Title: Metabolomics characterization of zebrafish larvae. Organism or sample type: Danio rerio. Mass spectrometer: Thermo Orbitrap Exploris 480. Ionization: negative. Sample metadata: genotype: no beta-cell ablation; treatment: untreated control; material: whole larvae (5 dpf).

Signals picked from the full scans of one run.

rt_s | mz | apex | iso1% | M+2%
426 | 181.064 | 5.3e5 | - | -
426 | 201.040 | 4.4e5 | - | -
426 | 187.025 | 2.7e5 | - | -
426 | 255.113 | 2.6e5 | - | -
426 | 395.158 | 2.0e5 | - | -
427 | 383.122 | 7.4e5 | 34 | -
427 | 214.074 | 6.6e5 | - | -
427 | 417.581 | 5.6e5 | - | -
427 | 203.072 | 4.7e5 | - | -
427 | 88.004 | 4.1e5 | - | -
427 | 333.077 | 3.7e5 | - | -
427 | 262.070 | 3.0e5 | - | -
427 | 190.094 | 3.0e5 | - | -
427 | 403.556 | 3.0e5 | - | -
427 | 318.101 | 2.7e5 | - | -
427 | 75.009 | 2.5e5 | - | -
427 | 203.076 | 2.5e5 | - | -
427 | 295.998 | 2.3e5 | - | -
427 | 245.078 | 2.1e5 | - | -
427 | 248.054 | 2.1e5 | - | -
427 | 115.040 | 1.6e5 | - | -
427 | 119.050 | 1.6e5 | - | -
427 | 97.030 | 8.4e4 | - | -
427 | 208.061 | 5.5e5 | - | -
427 | 271.004 | 5.5e5 | - | -
427 | 327.063 | 3.6e5 | - | -
427 | 178.066 | 3.0e5 | - | -
427 | 282.005 | 1.4e5 | - | -
428 | 279.099 | 4.6e5 | - | -
428 | 332.125 | 3.4e5 | - | -
428 | 87.009 | 3.1e5 | - | -
428 | 195.074 | 2.3e5 | - | -
428 | 93.021 | 1.7e5 | - | -
429 | 275.089 | 4.2e5 | - | -
429 | 237.091 | 2.5e5 | - | -
429 | 360.130 | 2.2e5 | - | -
429 | 192.051 | 1.5e5 | - | -
429 | 203.033 | 1.2e5 | - | -
429 | 395.071 | 1.2e5 | - | -
429 | 395.572 | 5.3e5 | - | -
429 | 499.051 | 3.3e5 | - | -
429 | 251.018 | 2.5e5 | - | -
429 | 79.957 | 2.2e5 | - | -
429 | 125.007 | 1.7e5 | - | -
429 | 793.154 | 1.5e5 | - | -
429 | 285.059 | 6.8e4 | - | -
430 | 299.055 | 6.5e5 | - | -
430 | 71.014 | 1.3e5 | - | -
430 | 157.087 | 1.1e5 | - | -
430 | 117.019 | 1.1e5 | - | -
431 | 175.038 | 4.2e5 | - | -
431 | 641.090 | 3.8e5 | - | -
431 | 121.030 | 3.5e5 | - | -
431 | 257.078 | 2.6e5 | - | -
431 | 154.018 | 2.5e5 | - | -
431 | 349.089 | 2.0e5 | - | -
431 | 794.157 | 1.8e5 | - | -
431 | 134.036 | 6.2e5 | - | -
431 | 88.040 | 5.3e5 | - | -
431 | 151.043 | 5.3e5 | - | -
431 | 231.062 | 4.3e5 | - | -
431 | 115.004 | 4.1e5 | - | -
431 | 286.060 | 3.4e5 | - | -
431 | 243.062 | 3.1e5 | - | -
431 | 181.058 | 2.8e5 | - | -
431 | 317.085 | 2.4e5 | - | -
431 | 260.969 | 1.8e5 | - | -
431 | 112.040 | 1.7e5 | - | -
431 | 205.035 | 1.5e5 | - | -
431 | 273.966 | 1.4e5 | - | -
431 | 138.971 | 1.3e5 | - | -
431 | 217.035 | 1.2e5 | - | -
431 | 146.009 | 1.1e5 | - | -
431 | 382.551 | 1.1e5 | - | -
431 | 217.047 | 7.9e4 | - | -
432 | 473.225 | 4.0e5 | - | -
432 | 121.082 | 2.9e5 | - | -
432 | 350.095 | 1.7e5 | - | -
432 | 873.061 | 1.3e5 | 139 | -
432 | 302.099 | 1.2e5 | - | -
432 | 186.008 | 6.6e4 | - | -
432 | 160.025 | 6.4e4 | - | -
433 | 392.673 | 6.2e5 | 46 | -
433 | 264.036 | 3.7e5 | - | -
433 | 345.079 | 2.9e5 | - | -
433 | 362.115 | 2.8e5 | - | -
433 | 359.156 | 2.5e5 | - | -
433 | 379.111 | 2.3e5 | - | -
433 | 176.020 | 1.9e5 | - | -
433 | 227.091 | 1.9e5 | - | -
433 | 786.352 | 1.7e5 | - | -
433 | 800.368 | 1.5e5 | - | -
433 | 299.103 | 1.4e5 | - | -
433 | 382.101 | 1.2e5 | - | -
433 | 399.046 | 1.1e5 | - | -
433 | 874.063 | 1.0e5 | - | -
433 | 429.087 | 8.1e4 | - | -
433 | 283.264 | 7.8e4 | - | -
433 | 129.019 | 7.3e5 | - | -
433 | 89.036 | 7.0e5 | - | -
433 | 701.153 | 5.5e5 | - | -
433 | 165.040 | 5.4e5 | - | -
433 | 349.571 | 4.9e5 | - | -
433 | 399.680 | 4.6e5 | 49 | -
433 | 309.110 | 3.7e5 | - | -
433 | 456.210 | 3.1e5 | - | -
433 | 351.102 | 2.9e5 | - | -
433 | 459.210 | 2.9e5 | - | -
433 | 316.034 | 2.7e5 | - | -
433 | 110.985 | 2.5e5 | - | -
433 | 218.034 | 2.4e5 | - | -
433 | 103.004 | 2.2e5 | - | -
433 | 285.073 | 2.2e5 | - | -
433 | 316.151 | 2.0e5 | - | -
433 | 349.070 | 1.9e5 | - | -
433 | 554.246 | 1.8e5 | - | -
433 | 528.231 | 1.8e5 | - | -
433 | 372.116 | 1.7e5 | - | -
433 | 345.051 | 1.5e5 | - | -
433 | 471.209 | 1.4e5 | - | -
433 | 115.015 | 1.4e5 | - | -
433 | 173.093 | 1.4e5 | - | -
433 | 370.137 | 1.3e5 | - | -
433 | 277.086 | 1.2e5 | - | -
433 | 72.009 | 1.1e5 | - | -
433 | 177.040 | 1.1e5 | - | -
433 | 158.021 | 1.1e5 | - | -
433 | 342.167 | 1.0e5 | - | -
433 | 553.263 | 1.0e5 | - | -
433 | 111.009 | 8.8e4 | - | -
434 | 223.046 | 7.3e5 | - | -
434 | 347.048 | 6.3e5 | - | -
434 | 308.099 | 5.2e5 | - | -
434 | 388.173 | 3.7e5 | - | -
434 | 448.590 | 3.1e5 | - | -
434 | 360.071 | 3.0e5 | - | -
434 | 278.052 | 2.6e5 | - | -
434 | 283.023 | 2.3e5 | - | -
434 | 219.015 | 2.3e5 | - | -
434 | 677.330 | 2.0e5 | - | -
434 | 272.161 | 1.7e5 | - | -
434 | 858.387 | 1.7e5 | 167 | -
434 | 301.118 | 1.6e5 | - | -
434 | 297.015 | 1.4e5 | - | -
434 | 433.593 | 1.3e5 | - | -
434 | 374.157 | 1.3e5 | - | -
434 | 159.030 | 1.0e5 | - | -
434 | 119.017 | 9.7e4 | - | -
434 | 264.073 | 8.6e4 | - | -
434 | 427.220 | 8.6e4 | - | -
434 | 245.089 | 6.7e4 | - | -
435 | 485.705 | 7.1e5 | 54 | -
435 | 457.194 | 6.3e5 | 41 | -
435 | 492.712 | 5.9e5 | 48 | -
435 | 313.995 | 5.0e5 | - | -
435 | 376.064 | 4.8e5 | - | -
435 | 393.129 | 4.6e5 | - | -
435 | 625.119 | 3.7e5 | - | -
435 | 136.024 | 3.2e5 | - | -
435 | 360.178 | 3.1e5 | - | -
435 | 419.702 | 2.7e5 | 40 | -
435 | 476.091 | 2.6e5 | - | -
435 | 475.130 | 2.4e5 | - | -
435 | 549.230 | 2.4e5 | 99 | -
435 | 303.035 | 2.1e5 | - | -
435 | 844.049 | 2.1e5 | 109 | -
435 | 391.122 | 1.9e5 | - | -
435 | 464.202 | 1.8e5 | 66 | -
435 | 356.183 | 1.7e5 | - | -
435 | 176.949 | 1.7e5 | - | -
435 | 548.227 | 1.7e5 | - | -
435 | 381.108 | 1.6e5 | - | -
435 | 287.020 | 1.6e5 | - | -
435 | 298.024 | 1.6e5 | - | -
435 | 312.558 | 1.6e5 | - | -
435 | 455.167 | 1.5e5 | - | -
435 | 392.126 | 1.4e5 | - | -
435 | 216.978 | 1.4e5 | - | -
435 | 333.942 | 1.3e5 | - | -
435 | 203.020 | 1.2e5 | - | -
435 | 331.070 | 1.1e5 | - | -
435 | 149.009 | 1.0e5 | - | -
435 | 182.085 | 7.5e4 | - | -
435 | 382.038 | 3.6e5 | - | -
435 | 519.064 | 3.5e5 | - | -
435 | 347.025 | 3.1e5 | - | -
435 | 182.013 | 3.1e5 | - | -
435 | 331.947 | 3.0e5 | - | -
435 | 310.036 | 2.6e5 | - | -
435 | 169.994 | 2.5e5 | - | -
435 | 98.972 | 2.3e5 | - | -
435 | 380.023 | 2.2e5 | - | -
435 | 404.976 | 2.1e5 | - | -
435 | 233.963 | 2.1e5 | - | -
435 | 120.070 | 1.9e5 | - | -
435 | 308.038 | 1.8e5 | - | -
435 | 156.997 | 1.7e5 | - | -
435 | 567.140 | 1.7e5 | - | -
435 | 325.055 | 1.6e5 | - | -
435 | 178.945 | 1.6e5 | - | -
